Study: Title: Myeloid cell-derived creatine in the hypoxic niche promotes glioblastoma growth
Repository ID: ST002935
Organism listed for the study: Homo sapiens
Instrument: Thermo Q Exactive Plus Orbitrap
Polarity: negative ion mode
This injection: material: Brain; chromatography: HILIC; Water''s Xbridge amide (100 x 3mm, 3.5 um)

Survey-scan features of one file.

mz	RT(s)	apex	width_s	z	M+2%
132.0665	427	3.0e5	14	-	-
200.0563	427	2.6e5	21	-	-
195.0773	427	2.5e5	12	-	-
110.0076	427	2.5e5	12	-	-
178.9776	427	2.5e5	14	-	-
196.0616	427	2.4e5	8	-	-
138.0196	427	2.3e5	16	-	-
115.0593	427	1.8e5	14	-	-
101.0243	429	3.3e6	14	-	-
165.0193	429	3.1e6	21	1	-
127.0013	429	1.7e6	12	-	-
217.0029	429	1.4e6	16	-	-
179.0826	429	1.2e6	10	-	-
197.8079	429	1.1e6	8	-	-
195.8108	429	1.0e6	8	-	-
131.0712	429	6.2e5	10	-	-
241.0305	429	5.2e5	10	-	-
199.0014	429	4.1e5	10	-	-
91.0036	429	4.0e5	12	-	-
121.9996	429	3.5e5	10	-	-
118.9695	429	3.2e5	12	-	-
251.0592	429	1.8e5	12	-	-
142.9752	431	1.6e6	12	-	-
331.1301	431	1.4e6	23	-	-
377.1597	431	1.3e6	8	-	-
341.1829	431	9.9e5	14	-	-
246.1346	431	5.4e5	17	-	-
277.0074	431	3.8e5	10	-	-
150.9979	431	3.7e5	10	-	-
334.1177	433	1.5e6	12	-	-
245.1507	433	1.2e6	12	-	-
301.0597	433	1.2e6	8	-	-
256.1303	433	1.2e6	10	-	-
291.0992	433	9.1e5	10	-	-
243.0274	433	7.7e5	8	-	-
336.1146	433	7.7e5	6	-	-
183.0242	435	2.9e6	8	-	-
299.0440	435	2.5e6	10	-	-
371.1023	435	2.2e6	14	-	-
272.1614	435	2.0e6	10	-	-
174.0770	435	1.7e6	21	-	-
261.0410	435	1.3e6	14	-	-
246.0746	435	1.3e6	8	-	-
256.0230	435	1.1e6	8	-	-
256.0416	435	8.6e5	6	-	-
220.0824	435	8.3e5	10	-	-
236.0926	435	8.2e5	12	-	-
343.1990	435	7.9e5	10	-	-
224.0676	437	3.2e6	10	-	-
302.1721	437	3.0e6	14	-	-
338.1488	437	2.9e6	12	-	-
201.0172	437	2.7e6	21	-	-
164.0142	437	2.6e6	14	-	-
291.1084	437	2.5e6	8	-	-
262.0488	437	2.5e6	12	-	-
101.0607	437	2.4e6	12	-	-
164.0809	437	2.4e6	14	-	-
277.0150	437	2.2e6	15	-	-
85.0295	437	1.3e6	8	-	-
340.1468	437	1.2e6	6	-	-
268.0593	437	1.2e6	6	-	-
408.1761	437	1.1e6	10	-	-
367.1070	437	1.1e6	10	-	-
259.0405	437	8.2e5	14	-	-
61.9882	437	8.0e5	15	-	-
291.0655	437	7.9e5	8	-	-
250.9815	437	7.2e5	8	-	-
215.0671	437	6.8e5	12	-	-
272.0268	439	2.6e6	14	-	-
364.1284	439	2.2e6	10	-	-
221.0301	439	2.1e6	10	-	-
177.0404	439	1.6e6	12	-	-
145.0974	439	1.6e6	12	-	-
99.0451	439	1.4e6	8	-	-
283.2641	439	1.2e6	23	-	-
184.0364	439	1.0e6	12	-	-
116.0505	439	6.6e5	10	-	-
125.0011	441	2.8e6	10	-	-
328.1516	441	2.6e6	12	-	-
445.1289	441	2.5e6	12	-	-
332.1829	441	2.3e6	12	-	-
140.0465	441	2.1e6	10	-	-
215.0422	441	1.8e6	10	-	-
234.0440	441	1.2e6	12	-	-
278.1147	441	9.0e5	8	-	-
221.0671	441	8.1e5	15	-	-
300.0856	441	7.4e5	14	-	-
155.0098	442	3.0e6	10	-	-
331.0704	442	2.3e6	8	-	-
104.0352	442	1.9e6	39	-	-
159.0299	442	1.5e6	8	-	-
324.1332	442	1.4e6	10	-	-
183.0159	442	1.4e6	12	-	-
251.0189	442	1.2e6	10	-	-
164.2937	442	1.1e6	12	-	-
227.0593	442	9.9e5	8	-	-
328.1403	444	3.2e6	10	-	-
165.0689	444	3.2e6	17	-	-
254.0339	444	2.6e6	8	-	-
222.0114	444	2.4e6	12	-	-
201.0346	444	2.1e6	15	-	-
257.0433	444	2.0e6	41	-	-
103.0036	444	2.0e6	10	-	-
299.0704	444	1.5e6	15	-	-
334.1773	446	3.3e6	15	-	-
174.0407	446	2.8e6	21	-	-
183.0774	446	2.2e6	6	-	-
300.1035	446	2.0e6	10	-	-
401.1503	446	2.0e6	8	-	-
130.1023	446	1.9e6	17	-	-
333.1222	448	2.0e6	14	-	-
172.0979	448	8.9e5	33	-	-
308.1355	450	3.0e6	12	-	-
180.0666	450	2.3e6	29	-	-
168.0664	450	1.7e6	10	-	-
322.1145	450	1.4e6	14	-	-
218.1894	450	1.4e6	8	-	-
176.0928	452	3.2e6	17	-	-
281.0988	452	2.9e6	12	-	-
146.0822	452	2.6e6	10	-	-
283.1639	452	2.2e6	21	-	-
182.0492	452	2.0e6	12	-	-
242.0780	452	1.8e6	14	-	-
471.1988	452	1.7e6	10	-	-
130.0787	454	3.2e6	14	-	-
129.9297	454	3.1e6	15	-	-
130.0987	454	2.0e6	21	-	-
436.2306	454	2.0e6	10	-	-
130.0957	456	3.2e6	33	-	-
75.0087	456	3.2e6	10	-	-
190.1085	456	3.0e6	31	-	-
214.0485	456	2.8e6	23	-	-
418.1485	456	2.8e6	8	-	-
166.0179	456	1.4e6	37	-	-
324.1335	456	1.1e6	16	-	-
271.0515	458	3.2e6	12	-	-
227.1399	458	3.1e6	10	-	-
220.0395	458	2.8e6	8	-	-
233.0776	458	2.1e6	8	-	-
278.0549	458	1.6e6	12	-	-
142.9751	458	1.6e6	31	-	-
185.0222	458	1.6e6	17	-	-
98.9667	458	1.3e6	17	-	-
130.0733	458	1.1e6	25	-	-
172.9578	458	1.0e6	16	-	-
229.0675	458	1.0e6	17	-	-
179.0380	460	2.4e6	23	-	-
204.0197	460	2.0e6	21	-	-
135.9708	460	8.2e5	41	-	-
100.0040	460	5.3e5	16	-	-
208.0285	462	3.0e6	10	-	-
182.0571	462	2.8e6	8	-	-
268.1219	462	2.1e6	23	-	-
130.0993	462	1.3e6	23	-	-
119.0168	462	9.9e5	43	-	-
206.0170	462	8.0e5	10	-	-
134.8649	462	7.9e5	33	-	-
208.9345	464	2.8e6	25	-	-
271.1032	464	2.4e6	6	-	-
130.0968	464	2.3e6	29	-	-
268.0318	464	2.2e6	8	-	-
308.1140	464	2.1e6	8	-	-
215.1288	464	2.1e6	8	-	-
152.0465	464	1.8e6	8	-	-
232.0825	464	1.4e6	16	-	-
230.0621	464	1.1e6	23	-	-
231.1349	464	1.0e6	14	-	-
163.0611	464	6.8e5	35	-	-
158.0610	464	6.1e5	41	-	-
72.9931	464	5.6e5	12	-	-
132.0940	466	3.2e6	17	-	-
118.0509	466	3.1e6	97	-	-
151.0149	466	2.9e6	19	-	-
173.0818	466	2.2e6	10	-	-
312.1301	466	2.1e6	8	-	-
280.0862	466	1.6e6	17	-	-
381.1521	466	1.4e6	12	-	-
173.0042	466	1.4e6	16	-	-
351.1780	466	1.1e6	10	-	-
207.0509	466	1.1e6	16	-	-
187.0192	466	6.6e5	8	-	-
61.9882	466	6.4e5	21	-	-
123.9019	468	2.1e6	29	-	-
217.0029	468	1.7e6	23	-	-
201.0254	468	1.6e6	23	-	-
215.0144	468	1.4e6	37	-	-
267.0656	468	1.4e6	14	-	-
125.8998	468	1.3e6	16	-	-
145.0982	468	9.4e5	29	-	-
158.0822	468	8.3e5	27	-	-
284.0449	468	6.8e5	16	-	-
128.0717	468	6.5e5	25	-	-
197.0666	470	2.0e6	14	-	-
274.1406	470	1.8e6	12	-	-
280.0956	470	1.8e6	8	-	-
156.0666	470	1.6e6	8	-	-
132.8678	470	1.4e6	16	-	-
219.0773	470	1.4e6	19	-	-
397.0659	470	7.1e5	8	-	-
305.0643	472	3.3e6	8	-	-
